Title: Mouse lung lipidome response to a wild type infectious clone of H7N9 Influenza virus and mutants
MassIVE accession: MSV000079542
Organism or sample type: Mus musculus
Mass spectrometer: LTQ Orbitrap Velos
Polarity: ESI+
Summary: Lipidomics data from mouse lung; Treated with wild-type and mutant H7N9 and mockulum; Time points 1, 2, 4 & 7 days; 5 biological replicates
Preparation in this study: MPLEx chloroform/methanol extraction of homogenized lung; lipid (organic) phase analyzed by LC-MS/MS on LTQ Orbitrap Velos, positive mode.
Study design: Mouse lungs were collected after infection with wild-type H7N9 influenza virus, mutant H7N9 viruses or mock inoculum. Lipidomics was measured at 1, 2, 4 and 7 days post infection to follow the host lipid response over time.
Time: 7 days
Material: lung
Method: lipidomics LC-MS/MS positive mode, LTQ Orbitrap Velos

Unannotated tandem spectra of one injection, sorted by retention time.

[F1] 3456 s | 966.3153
281.0897 | 116 / 341.0864 | 112 / 355.0690 | 683 / 371.2369 | 178 / 429.1900 | 1000 / 445.2331 | 92 / 503.1664 | 106 / 519.2405 | 81
889.2405 | 404 / 903.2756 | 181

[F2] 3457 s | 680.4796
535.6063 | 419 / 539.5858 | 171 / 557.6203 | 406 / 561.6013 | 124 / 583.4385 | 208 / 620.5134 | 116 / 624.5502 | 258 / 635.5723 | 126
662.4631 | 644 / 663.5785 | 1000

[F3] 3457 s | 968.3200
341.0709 | 424 / 355.1166 | 806 / 357.0643 | 366 / 371.2129 | 240 / 429.1877 | 1000 / 430.1655 | 732 / 431.2575 | 906 / 890.4896 | 370
891.2607 | 852 / 905.2092 | 419

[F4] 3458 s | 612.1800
149.0449 | 241 / 221.0843 | 314 / 239.0947 | 148 / 285.0098 | 284 / 287.0067 | 209 / 299.0618 | 167 / 355.0699 | 616 / 356.0706 | 379
357.0678 | 1000 / 402.9832 | 143

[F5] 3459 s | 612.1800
221.0702 | 38 / 281.0414 | 37 / 283.0255 | 37 / 355.0671 | 547 / 356.0786 | 370 / 357.0792 | 1000 / 371.0627 | 32 / 373.0874 | 56
579.1110 | 95 / 595.2343 | 37

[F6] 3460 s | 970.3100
356.1921 | 425 / 357.0564 | 898 / 429.2663 | 776 / 430.0998 | 472 / 431.0942 | 1000 / 432.1279 | 537 / 433.1636 | 658 / 892.4033 | 428
893.3113 | 565 / 907.2764 | 912

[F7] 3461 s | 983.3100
281.1365 | 786 / 343.1246 | 320 / 372.3490 | 164 / 429.1788 | 893 / 430.1851 | 371 / 625.4686 | 189 / 745.4373 | 612 / 816.2700 | 518
937.7227 | 1000 / 967.3723 | 262

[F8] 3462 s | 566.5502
104.9252 | 351 / 123.1224 | 327 / 166.9163 | 344 / 184.0730 | 522 / 264.2693 | 1000 / 319.8149 | 381 / 337.7723 | 342 / 405.4398 | 346
551.4390 | 423 / 551.6315 | 401

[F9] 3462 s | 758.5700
184.0409 | 1000 / 281.0529 | 25 / 294.3030 | 41 / 574.5675 | 29 / 575.6127 | 21 / 617.6328 | 474 / 697.7081 | 34 / 698.5692 | 273
699.5265 | 167 / 740.7212 | 31

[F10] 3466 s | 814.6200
184.0414 | 1000 / 184.9975 | 260 / 185.9964 | 80 / 629.5892 | 157 / 673.6160 | 66 / 771.5518 | 61 / 796.7648 | 22 / 814.6099 | 21

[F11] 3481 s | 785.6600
184.0261 | 1000 / 184.8360 | 51 / 661.6230 | 42 / 724.6393 | 24 / 725.5809 | 144 / 726.5822 | 103 / 767.7118 | 147

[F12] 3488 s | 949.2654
573.5618 | 485 / 619.6047 | 431 / 620.5778 | 381 / 657.3617 | 383 / 765.5352 | 364 / 819.8770 | 400 / 889.2155 | 546 / 931.1136 | 901
931.9009 | 1000 / 932.8048 | 528

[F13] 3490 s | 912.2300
281.0842 | 565 / 283.0430 | 501 / 343.0186 | 613 / 357.1185 | 861 / 371.1086 | 623 / 372.1107 | 516 / 373.1173 | 973 / 431.1350 | 750
447.1644 | 1000 / 448.1424 | 484

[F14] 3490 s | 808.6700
184.0339 | 90 / 623.5270 | 37 / 625.6434 | 125 / 628.6255 | 76 / 667.6211 | 111 / 748.6270 | 150 / 749.5662 | 1000 / 750.5581 | 80
759.2281 | 295 / 790.7084 | 504

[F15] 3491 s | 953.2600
285.2965 | 832 / 371.0993 | 786 / 373.4489 | 811 / 618.5350 | 553 / 622.4865 | 644 / 626.5547 | 561 / 794.4904 | 635 / 890.2538 | 508
935.6885 | 1000 / 944.2695 | 912

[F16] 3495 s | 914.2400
124.9997 | 38 / 184.0733 | 1000 / 357.0732 | 20

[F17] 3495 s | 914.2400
282.9915 | 57 / 357.1396 | 68 / 373.0735 | 87 / 374.0700 | 51 / 375.0671 | 57 / 433.1645 | 50 / 447.1187 | 79 / 448.0959 | 63
449.0889 | 66 / 914.2285 | 1000

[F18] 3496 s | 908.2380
149.0449 | 139 / 223.0633 | 144 / 225.0425 | 105 / 281.0512 | 257 / 285.0097 | 420 / 299.0618 | 302 / 341.0178 | 256 / 355.0699 | 1000
359.0285 | 379 / 429.0876 | 98

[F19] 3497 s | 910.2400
149.0455 | 209 / 281.0511 | 286 / 285.0100 | 456 / 299.0622 | 336 / 341.0172 | 300 / 355.0700 | 1000 / 356.0712 | 468 / 357.0677 | 498
359.0287 | 346 / 360.0299 | 202

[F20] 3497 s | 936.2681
267.0256 | 240 / 281.0747 | 372 / 341.0434 | 243 / 355.1360 | 437 / 371.1411 | 897 / 429.1835 | 708 / 445.1753 | 1000 / 492.2362 | 193
503.2214 | 277 / 518.9625 | 213

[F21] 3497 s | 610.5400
149.0450 | 234 / 221.0844 | 326 / 239.0949 | 143 / 281.0511 | 177 / 285.0097 | 421 / 299.0621 | 245 / 355.0700 | 1000 / 400.9853 | 159
415.0372 | 86 / 418.9942 | 79

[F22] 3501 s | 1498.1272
734.6370 | 366 / 735.5952 | 827 / 736.6346 | 347 / 737.7690 | 305 / 746.5006 | 255 / 748.6095 | 354 / 762.7001 | 1000 / 763.6661 | 586
764.6951 | 819 / 1439.2819 | 517

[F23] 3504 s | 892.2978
281.0129 | 317 / 341.0206 | 318 / 355.0780 | 1000 / 371.0464 | 625 / 429.0747 | 835 / 445.0714 | 890 / 503.1194 | 390 / 577.1832 | 598
707.6699 | 296 / 815.2611 | 899

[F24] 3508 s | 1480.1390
718.6179 | 127 / 720.6289 | 434 / 721.6123 | 148 / 734.6251 | 554 / 746.6492 | 1000 / 748.6404 | 147 / 760.6456 | 412 / 762.6488 | 161
904.7036 | 103 / 917.5842 | 88

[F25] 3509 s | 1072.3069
281.1453 | 289 / 341.1610 | 208 / 355.1904 | 545 / 356.1070 | 179 / 429.1586 | 190 / 430.1589 | 187 / 498.4701 | 181 / 504.1897 | 204
1037.4486 | 230 / 1038.2697 | 1000

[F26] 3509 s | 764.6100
125.0001 | 34 / 184.0736 | 1000 / 185.0773 | 229 / 186.0779 | 100 / 262.2535 | 47

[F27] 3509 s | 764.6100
184.0519 | 1000 / 185.0283 | 251 / 186.0309 | 88 / 262.2513 | 67 / 584.6278 | 128 / 586.6958 | 21 / 602.7316 | 35 / 623.6460 | 40
746.7080 | 21

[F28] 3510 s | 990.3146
355.0927 | 296 / 450.4486 | 351 / 734.6729 | 493 / 796.4974 | 287 / 809.4773 | 262 / 896.1604 | 337 / 910.9106 | 433 / 946.8029 | 329
972.9728 | 1000 / 973.8721 | 525

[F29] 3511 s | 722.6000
124.9999 | 23 / 184.0735 | 1000 / 185.0771 | 260 / 186.0779 | 113 / 598.5546 | 40

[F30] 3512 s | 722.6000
184.0328 | 1000 / 185.0186 | 309 / 186.0381 | 137 / 598.5922 | 241

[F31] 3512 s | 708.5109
184.0733 | 184 / 185.0768 | 44 / 186.0780 | 23 / 439.2039 | 38 / 495.2661 | 606 / 551.3283 | 1000 / 607.3911 | 664 / 663.4538 | 167

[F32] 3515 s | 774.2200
184.0031 | 1000 / 184.9773 | 114 / 237.0370 | 786 / 311.0509 | 110 / 355.0366 | 116 / 371.0509 | 164 / 632.6268 | 278 / 633.6196 | 83
650.6239 | 245 / 731.5304 | 196

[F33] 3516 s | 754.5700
363.3094 | 278 / 364.2566 | 1000 / 365.2485 | 125 / 390.2878 | 217 / 391.3448 | 446 / 392.2644 | 856 / 393.2437 | 252 / 394.2630 | 135
613.5780 | 842 / 736.5583 | 363

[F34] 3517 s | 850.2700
355.0830 | 690 / 357.0479 | 461 / 371.0690 | 1000 / 372.1637 | 498 / 373.0543 | 666 / 445.0621 | 703 / 446.1418 | 438 / 447.1012 | 730
790.6460 | 760 / 791.6235 | 498

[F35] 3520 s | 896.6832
612.3110 | 236 / 702.6633 | 208 / 711.6105 | 951 / 809.6718 | 166 / 836.7584 | 325 / 837.6230 | 739 / 838.7053 | 1000 / 860.5437 | 157
878.7183 | 913 / 879.7472 | 138

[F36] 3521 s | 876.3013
355.0982 | 184 / 371.1224 | 417 / 429.1358 | 222 / 445.0978 | 376 / 798.5890 | 280 / 815.5786 | 556 / 816.5946 | 627 / 817.5787 | 1000
857.6759 | 497 / 858.7216 | 550

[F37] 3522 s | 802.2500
184.0074 | 1000 / 184.9748 | 163 / 660.6112 | 82 / 677.6084 | 278 / 678.5829 | 218 / 742.6265 | 232 / 743.5397 | 91 / 758.5684 | 332
759.6384 | 328 / 784.7610 | 83

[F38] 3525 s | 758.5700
184.0057 | 1000 / 280.9862 | 40 / 429.1296 | 27 / 502.9807 | 46 / 574.5222 | 46 / 617.5680 | 139 / 681.2051 | 26 / 697.5099 | 50
698.4926 | 366 / 699.5078 | 214

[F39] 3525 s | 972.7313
612.7228 | 49 / 630.7784 | 344 / 702.5404 | 49 / 747.7394 | 74 / 789.7693 | 241 / 792.8390 | 48 / 912.7466 | 72 / 913.7372 | 48
936.9490 | 50 / 954.8079 | 1000

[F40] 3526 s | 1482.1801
719.7280 | 70 / 720.6165 | 1000 / 734.6512 | 144 / 747.7360 | 51 / 748.6713 | 55 / 762.6705 | 695 / 763.6168 | 77 / 776.7369 | 141
945.7271 | 96 / 1423.1964 | 71

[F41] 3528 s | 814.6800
124.9999 | 39 / 184.0734 | 1000 / 185.0771 | 241 / 186.0778 | 122

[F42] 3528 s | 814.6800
184.0336 | 1000 / 185.0286 | 284 / 186.0200 | 128 / 629.6218 | 69 / 673.5496 | 90 / 754.5770 | 46 / 755.6577 | 46 / 771.5801 | 92
795.7322 | 68 / 796.7655 | 143

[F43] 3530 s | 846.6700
184.0085 | 98 / 661.6074 | 210 / 667.2067 | 36 / 705.6322 | 1000 / 786.7489 | 63 / 787.5857 | 214 / 788.6964 | 47 / 803.5889 | 91
828.7864 | 56 / 846.6615 | 48

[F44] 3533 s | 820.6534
183.9651 | 169 / 678.8025 | 36 / 679.6055 | 347 / 760.5465 | 65 / 761.6133 | 117 / 762.6110 | 1000 / 763.6069 | 22 / 776.7152 | 27
777.6283 | 78 / 802.6184 | 54

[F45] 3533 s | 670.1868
149.0450 | 319 / 221.0845 | 323 / 225.0431 | 287 / 239.0951 | 156 / 285.0100 | 244 / 299.0622 | 152 / 341.0184 | 674 / 355.0704 | 514
359.0291 | 1000 / 429.0894 | 229

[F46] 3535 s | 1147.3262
281.0897 | 61 / 341.0960 | 53 / 355.0289 | 168 / 356.0291 | 86 / 357.0128 | 94 / 429.0631 | 180 / 430.1303 | 94 / 431.1265 | 66
503.1501 | 75 / 1113.2126 | 1000

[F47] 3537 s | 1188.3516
343.3725 | 286 / 429.1345 | 294 / 545.3466 | 275 / 848.5271 | 404 / 899.2550 | 311 / 1026.7308 | 381 / 1038.6461 | 328 / 1046.1312 | 281
1082.9092 | 271 / 1170.1848 | 1000

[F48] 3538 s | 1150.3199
355.0557 | 182 / 356.1636 | 82 / 357.1524 | 164 / 430.1123 | 130 / 431.0780 | 188 / 432.0968 | 92 / 447.2372 | 73 / 1113.7627 | 101
1114.7228 | 325 / 1115.3829 | 1000

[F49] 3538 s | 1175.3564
341.0953 | 312 / 355.0952 | 804 / 356.1606 | 318 / 357.1083 | 284 / 429.1944 | 1000 / 430.2086 | 360 / 431.1475 | 437 / 503.2379 | 330
505.2472 | 239 / 1113.2100 | 977

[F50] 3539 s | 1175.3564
281.0514 | 185 / 341.0549 | 188 / 355.0046 | 634 / 356.1089 | 208 / 429.0962 | 1000 / 430.0849 | 434 / 445.2038 | 199 / 503.1455 | 252
504.0857 | 132 / 1112.2368 | 225

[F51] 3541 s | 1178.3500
343.1603 | 289 / 355.1353 | 409 / 356.1243 | 451 / 357.2959 | 526 / 358.0516 | 327 / 429.3221 | 643 / 430.1671 | 352 / 431.1176 | 964
432.2223 | 340 / 1115.3660 | 1000

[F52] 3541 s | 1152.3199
135.1460 | 854 / 178.0625 | 744 / 209.0928 | 702 / 298.9455 | 744 / 454.7629 | 725 / 464.0853 | 709 / 695.8279 | 721 / 712.3126 | 886
820.4312 | 1000 / 1074.1737 | 825

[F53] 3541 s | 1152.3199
355.1805 | 103 / 356.1825 | 95 / 357.0833 | 107 / 429.1664 | 94 / 430.1440 | 71 / 431.2186 | 168 / 432.0671 | 101 / 433.0390 | 108
1116.7435 | 431 / 1117.3575 | 1000

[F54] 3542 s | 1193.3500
445.1506 | 707 / 630.7828 | 456 / 921.1237 | 562 / 937.8907 | 788 / 1050.2607 | 756 / 1065.5470 | 558 / 1115.3031 | 544 / 1132.4960 | 520
1133.1228 | 1000 / 1147.4236 | 593

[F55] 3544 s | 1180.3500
356.0240 | 650 / 357.0831 | 926 / 358.1651 | 769 / 430.1660 | 532 / 431.1566 | 1000 / 432.0424 | 759 / 433.1415 | 563 / 447.1889 | 371
508.1754 | 395 / 1117.4119 | 982

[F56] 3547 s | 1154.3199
169.2007 | 995 / 214.7636 | 863 / 240.0842 | 974 / 351.2840 | 918 / 352.1133 | 926 / 426.8943 | 862 / 652.8323 | 897 / 788.4949 | 959
865.2308 | 1000 / 895.7280 | 953

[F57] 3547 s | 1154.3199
433.2921 | 156 / 1119.2771 | 1000

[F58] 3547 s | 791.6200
125.0000 | 31 / 184.0734 | 1000 / 185.0771 | 305 / 186.0778 | 207 / 187.0811 | 24

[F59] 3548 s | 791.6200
183.9978 | 1000 / 184.9909 | 334 / 186.0012 | 235 / 187.1069 | 23 / 649.5336 | 30 / 650.5186 | 168 / 732.6882 | 45 / 747.6481 | 45
748.5377 | 177 / 773.5814 | 24

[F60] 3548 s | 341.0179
91.0575 | 42 / 324.9869 | 1000 / 341.0180 | 585

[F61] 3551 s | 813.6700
184.0094 | 1000 / 185.0002 | 190 / 185.9971 | 62 / 628.6022 | 81 / 629.5994 | 40 / 752.6979 | 40 / 753.5868 | 217 / 754.5906 | 118
794.7733 | 63 / 795.8286 | 167

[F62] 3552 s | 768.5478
184.0112 | 21 / 627.5430 | 1000 / 628.2155 | 43 / 709.5466 | 312 / 725.5621 | 134

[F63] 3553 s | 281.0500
123.1057 | 102 / 205.1797 | 60 / 211.1604 | 64 / 221.1571 | 607 / 223.2234 | 75 / 235.2606 | 213 / 237.1970 | 74 / 245.2555 | 227
263.2263 | 1000 / 264.1688 | 95

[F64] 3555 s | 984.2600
281.0815 | 428 / 341.0586 | 428 / 355.1179 | 1000 / 356.2035 | 532 / 371.0562 | 820 / 372.1307 | 502 / 373.1353 | 569 / 429.1961 | 446
445.1222 | 620 / 447.1001 | 905

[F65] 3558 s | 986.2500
266.9950 | 415 / 343.0784 | 722 / 356.1263 | 390 / 357.0679 | 572 / 373.2251 | 677 / 430.1760 | 438 / 431.1682 | 1000 / 445.1442 | 421
446.1242 | 835 / 447.1670 | 751

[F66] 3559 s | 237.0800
116.9682 | 924 / 134.9788 | 109 / 152.9894 | 31 / 195.0361 | 1000 / 237.0809 | 118

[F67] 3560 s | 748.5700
184.0018 | 1000 / 184.9881 | 154 / 186.0791 | 61 / 364.2204 | 345 / 385.2421 | 136 / 605.5967 | 76 / 606.6034 | 97 / 607.6234 | 760
624.5991 | 187 / 730.5288 | 69

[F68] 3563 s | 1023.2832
587.8690 | 241 / 763.6244 | 233 / 802.2100 | 220 / 808.6697 | 229 / 839.7388 | 370 / 860.7289 | 330 / 963.4883 | 266 / 965.1067 | 326
1004.8000 | 246 / 1005.8964 | 1000

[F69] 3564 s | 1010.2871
282.1263 | 56 / 341.0811 | 82 / 355.0810 | 92 / 371.1371 | 110 / 430.1880 | 66 / 446.2228 | 71 / 729.4276 | 61 / 899.6185 | 103
955.5967 | 1000 / 992.9811 | 109

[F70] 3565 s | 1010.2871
281.1486 | 439 / 341.1036 | 523 / 355.0452 | 327 / 371.1116 | 396 / 445.1581 | 467 / 503.2163 | 436 / 803.2617 | 420 / 992.1974 | 1000
992.9791 | 475 / 1000.8557 | 351

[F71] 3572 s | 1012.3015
281.0531 | 231 / 355.1037 | 265 / 429.2252 | 342 / 430.1438 | 276 / 503.2201 | 302 / 504.1134 | 366 / 956.4569 | 134 / 957.7235 | 213
964.0707 | 1000 / 978.2697 | 200

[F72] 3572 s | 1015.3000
281.2558 | 383 / 341.0137 | 388 / 432.2216 | 531 / 445.0928 | 478 / 670.3278 | 424 / 796.5835 | 383 / 964.9977 | 739 / 966.3683 | 1000
996.9916 | 478 / 997.9015 | 606

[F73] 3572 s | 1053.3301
281.0336 | 665 / 341.0259 | 393 / 355.0388 | 1000 / 429.0977 | 440 / 503.2356 | 967 / 575.5598 | 282 / 992.1290 | 460 / 1036.2183 | 700
1037.0414 | 421 / 1037.8521 | 283

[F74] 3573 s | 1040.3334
266.9330 | 87 / 280.9906 | 438 / 340.9787 | 279 / 355.0621 | 552 / 371.0598 | 231 / 429.0604 | 1000 / 445.0772 | 286 / 503.0828 | 771
963.2905 | 355 / 977.3502 | 230

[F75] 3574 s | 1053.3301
475.8971 | 217 / 714.0342 | 1000 / 786.2800 | 399 / 871.3015 | 184 / 992.0608 | 213 / 994.9183 | 254 / 995.7928 | 245 / 1017.6803 | 194
1034.8461 | 297 / 1035.9907 | 829

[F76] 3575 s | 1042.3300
280.9851 | 406 / 355.0623 | 415 / 429.0683 | 1000 / 430.0572 | 442 / 431.1082 | 651 / 503.0630 | 505 / 504.1027 | 437 / 505.1249 | 734
965.2596 | 646 / 979.2150 | 558

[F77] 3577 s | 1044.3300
341.0206 | 566 / 355.1098 | 587 / 429.0951 | 617 / 431.1931 | 1000 / 432.1214 | 571 / 504.1242 | 487 / 505.2031 | 693 / 506.0634 | 548
966.6139 | 534 / 967.3605 | 682

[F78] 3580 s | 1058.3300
429.1680 | 335 / 434.1503 | 303 / 624.8534 | 254 / 646.4761 | 298 / 695.5583 | 247 / 791.1616 | 266 / 999.0760 | 322 / 1021.9989 | 295
1040.0406 | 338 / 1040.9532 | 1000

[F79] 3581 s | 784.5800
184.0292 | 28 / 601.5721 | 149 / 643.7041 | 21 / 724.9028 | 149 / 725.5715 | 1000 / 726.5663 | 27

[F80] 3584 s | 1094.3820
324.0854 | 282 / 589.5869 | 484 / 607.4005 | 279 / 613.4394 | 306 / 712.2810 | 355 / 763.6614 | 664 / 770.6399 | 521 / 1020.1313 | 344
1058.8710 | 353 / 1075.9116 | 1000

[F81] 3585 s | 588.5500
262.2266 | 567 / 262.8650 | 43 / 280.2658 | 36 / 313.2676 | 281 / 314.2912 | 533 / 315.2593 | 330 / 553.5842 | 1000 / 558.6624 | 104
570.6163 | 929 / 571.4985 | 535

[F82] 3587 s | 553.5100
123.0858 | 118 / 124.0931 | 55 / 125.0869 | 53 / 137.0998 | 110 / 151.1403 | 55 / 221.1960 | 106 / 222.2130 | 90 / 239.2020 | 1000
240.2207 | 893 / 241.1956 | 128

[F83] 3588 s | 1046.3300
356.9815 | 689 / 359.0960 | 387 / 430.0494 | 544 / 431.1031 | 1000 / 432.1689 | 397 / 505.0841 | 489 / 506.2826 | 582 / 507.1705 | 525
969.3019 | 814 / 983.3394 | 636

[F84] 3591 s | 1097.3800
408.2876 | 391 / 521.2905 | 668 / 625.9582 | 561 / 787.2699 | 464 / 788.1505 | 397 / 888.6248 | 321 / 1007.0792 | 587 / 1008.0520 | 328
1052.7361 | 350 / 1079.9785 | 1000

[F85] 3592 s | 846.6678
183.9885 | 228 / 661.6417 | 734 / 684.7239 | 322 / 705.7085 | 1000 / 723.5140 | 104 / 786.6190 | 139 / 787.6396 | 329 / 788.6544 | 170
803.6238 | 263 / 828.6150 | 389

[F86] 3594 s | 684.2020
149.0452 | 312 / 221.0848 | 372 / 225.0433 | 299 / 239.0953 | 178 / 285.0102 | 217 / 299.0624 | 161 / 341.0186 | 674 / 355.0707 | 588
359.0293 | 1000 / 429.0897 | 346

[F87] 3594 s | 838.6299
184.0153 | 1000 / 651.5402 | 24 / 652.7305 | 50 / 653.6016 | 760 / 654.7311 | 34 / 756.7246 | 22 / 778.6267 | 164 / 779.6287 | 85
780.6322 | 103

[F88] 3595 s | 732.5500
184.0251 | 1000 / 364.2756 | 282 / 365.2825 | 385 / 366.2765 | 228 / 368.3255 | 139 / 369.3324 | 79 / 392.3260 | 105 / 393.3132 | 166
394.2860 | 100 / 714.6100 | 189

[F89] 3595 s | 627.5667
269.2183 | 84 / 293.1525 | 114 / 311.2059 | 284 / 313.3699 | 68 / 341.2756 | 1000 / 341.9863 | 60 / 371.2642 | 73 / 385.2194 | 103
387.3134 | 76 / 609.5669 | 258

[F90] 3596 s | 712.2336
114.0057 | 44 / 182.1334 | 46 / 198.9087 | 45 / 237.1649 | 48 / 266.2845 | 1000 / 294.3156 | 357 / 299.0628 | 102 / 355.0705 | 89
493.9257 | 59 / 495.6805 | 51

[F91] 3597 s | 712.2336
266.2476 | 1000 / 294.2760 | 910 / 355.0743 | 187 / 429.0832 | 836 / 445.1559 | 165 / 503.2087 | 191 / 593.1600 | 1000 / 667.5895 | 186
694.6522 | 389 / 695.4506 | 329

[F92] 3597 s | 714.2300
266.2159 | 764 / 267.2662 | 549 / 295.3619 | 678 / 335.3436 | 332 / 505.2356 | 507 / 595.2572 | 1000 / 654.7177 | 374 / 695.4880 | 343
696.5743 | 950 / 697.2788 | 359

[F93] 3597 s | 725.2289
362.2911 | 113 / 364.2542 | 405 / 365.2823 | 263 / 600.7133 | 184 / 601.6281 | 1000 / 666.5111 | 177 / 680.5315 | 165 / 681.5114 | 225
682.6364 | 138 / 707.5675 | 138

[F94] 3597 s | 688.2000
221.0842 | 378 / 343.0159 | 696 / 357.0678 | 833 / 359.0359 | 358 / 360.0290 | 349 / 361.0263 | 1000 / 362.0265 | 420 / 363.0238 | 462
431.0871 | 671 / 433.0852 | 596

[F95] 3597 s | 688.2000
341.1564 | 88 / 342.1626 | 98 / 343.0214 | 166 / 357.0557 | 203 / 358.0413 | 118 / 429.0879 | 147 / 430.0965 | 270 / 431.0873 | 1000
432.0864 | 585 / 433.1074 | 853

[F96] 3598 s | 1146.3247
281.1177 | 103 / 341.0074 | 196 / 355.0386 | 191 / 356.1932 | 174 / 429.1247 | 293 / 430.1362 | 331 / 503.1165 | 149 / 504.0572 | 136
1111.1996 | 402 / 1112.2234 | 1000

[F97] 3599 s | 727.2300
364.3269 | 590 / 365.3580 | 411 / 602.6117 | 812 / 603.7794 | 267 / 629.5890 | 645 / 667.7089 | 473 / 683.6459 | 1000 / 684.6304 | 867
708.7368 | 327 / 709.7964 | 402

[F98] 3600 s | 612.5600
149.0449 | 178 / 221.0841 | 265 / 285.0112 | 150 / 287.0068 | 133 / 313.2741 | 522 / 339.2897 | 534 / 355.0707 | 675 / 356.0701 | 430
357.0679 | 1000 / 577.5175 | 268

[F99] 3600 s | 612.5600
313.2374 | 721 / 313.8780 | 32 / 339.2682 | 680 / 355.0370 | 145 / 356.0590 | 98 / 357.0595 | 195 / 577.5450 | 872 / 579.1655 | 24
594.9390 | 103 / 595.5718 | 1000

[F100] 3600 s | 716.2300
184.0683 | 311 / 339.3998 | 178 / 364.3122 | 443 / 378.2780 | 561 / 431.2003 | 193 / 575.5634 | 1000 / 653.3019 | 253 / 697.7181 | 255
698.6077 | 665 / 699.5406 | 164

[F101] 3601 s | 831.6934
184.0016 | 1000 / 385.2990 | 71 / 386.3283 | 67 / 446.3532 | 306 / 447.3599 | 300 / 771.5624 | 31 / 772.5927 | 53 / 773.5710 | 41
812.6866 | 29 / 813.7229 | 182

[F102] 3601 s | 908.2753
149.0450 | 126 / 223.0637 | 105 / 225.0430 | 124 / 281.0511 | 245 / 285.0097 | 440 / 299.0618 | 285 / 341.0184 | 279 / 355.0700 | 1000
359.0288 | 416 / 429.0900 | 112

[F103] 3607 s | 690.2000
149.0450 | 463 / 343.0159 | 536 / 344.0158 | 402 / 345.0136 | 665 / 357.0681 | 474 / 358.0679 | 377 / 359.0656 | 616 / 361.0269 | 838
362.0269 | 652 / 363.0238 | 1000

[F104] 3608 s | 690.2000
344.9886 | 131 / 357.0770 | 121 / 358.1315 | 110 / 359.1215 | 151 / 431.1213 | 362 / 432.1182 | 405 / 433.0952 | 1000 / 434.0786 | 463
435.0818 | 503 / 690.1956 | 161

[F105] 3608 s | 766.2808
124.9999 | 55 / 184.0733 | 1000 / 185.0771 | 265 / 186.0777 | 205 / 187.0812 | 31 / 252.2689 | 73 / 264.2688 | 575 / 282.2798 | 68
292.3007 | 20

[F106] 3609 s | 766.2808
184.0320 | 815 / 185.0182 | 303 / 186.0210 | 209 / 264.2716 | 569 / 406.3218 | 157 / 586.6604 | 1000 / 588.6656 | 171 / 604.7119 | 345
625.5863 | 310 / 707.6141 | 112

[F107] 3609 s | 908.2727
281.0521 | 177 / 283.0193 | 402 / 285.0099 | 293 / 299.0619 | 201 / 305.9808 | 1000 / 341.0174 | 173 / 355.0702 | 612 / 356.0704 | 217
357.0678 | 319 / 359.0260 | 177

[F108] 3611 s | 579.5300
239.1922 | 415 / 240.1734 | 420 / 241.2337 | 131 / 247.2134 | 178 / 248.2003 | 206 / 265.2570 | 728 / 266.2259 | 1000 / 267.2180 | 344
314.2791 | 156 / 322.2764 | 194

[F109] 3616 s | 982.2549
281.0343 | 729 / 340.9426 | 591 / 355.1078 | 1000 / 356.1028 | 772 / 371.0612 | 981 / 372.0268 | 787 / 429.1161 | 426 / 430.0278 | 626
445.1666 | 978 / 446.0852 | 713

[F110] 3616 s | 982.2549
266.9356 | 273 / 281.0249 | 612 / 340.9659 | 543 / 355.0403 | 903 / 371.0789 | 891 / 429.0478 | 567 / 433.2252 | 645 / 445.0977 | 1000
503.1049 | 179 / 519.1265 | 285

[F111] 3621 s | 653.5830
341.3031 | 254 / 355.2511 | 631 / 356.2293 | 539 / 371.3468 | 201 / 379.3363 | 617 / 380.2895 | 780 / 576.6860 | 803 / 579.4528 | 202
635.6254 | 1000 / 636.6949 | 510

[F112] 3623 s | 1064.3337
618.9600 | 383 / 671.8231 | 393 / 725.2292 | 364 / 771.6453 | 272 / 1002.1642 | 335 / 1004.7112 | 348 / 1007.1709 | 325 / 1046.8182 | 1000
1047.8893 | 361 / 1049.6178 | 278

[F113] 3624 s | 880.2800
163.0605 | 49 / 184.0732 | 24 / 223.0636 | 35 / 237.0793 | 1000 / 238.0799 | 265 / 239.0759 | 243 / 311.0983 | 58 / 313.0951 | 24

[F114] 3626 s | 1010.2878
281.1233 | 765 / 341.1396 | 735 / 355.2026 | 379 / 371.1368 | 597 / 429.2089 | 386 / 434.2972 | 262 / 445.1711 | 1000 / 503.1080 | 119
728.7839 | 158 / 992.2356 | 322

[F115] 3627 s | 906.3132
341.0461 | 187 / 355.0067 | 502 / 429.1348 | 945 / 504.4270 | 204 / 506.3806 | 296 / 824.7040 | 208 / 829.2860 | 1000 / 846.5983 | 233
887.7261 | 355 / 888.7252 | 524

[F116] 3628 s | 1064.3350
414.7113 | 257 / 721.5237 | 246 / 922.6804 | 285 / 931.8727 | 280 / 1001.4340 | 370 / 1004.1030 | 465 / 1028.8829 | 265 / 1046.0468 | 1000
1046.9207 | 884 / 1055.9003 | 329

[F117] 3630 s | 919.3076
580.1557 | 720 / 712.5535 | 920 / 757.7281 | 842 / 810.7230 | 507 / 834.7985 | 638 / 837.6312 | 740 / 859.6355 | 670 / 883.8684 | 777
900.9949 | 593 / 901.7777 | 1000

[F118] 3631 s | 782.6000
390.3162 | 84 / 392.2985 | 124 / 393.3229 | 181 / 394.3201 | 77 / 420.3490 | 146 / 421.3453 | 219 / 422.3333 | 134 / 641.6218 | 1000
723.5481 | 224 / 764.6600 | 124
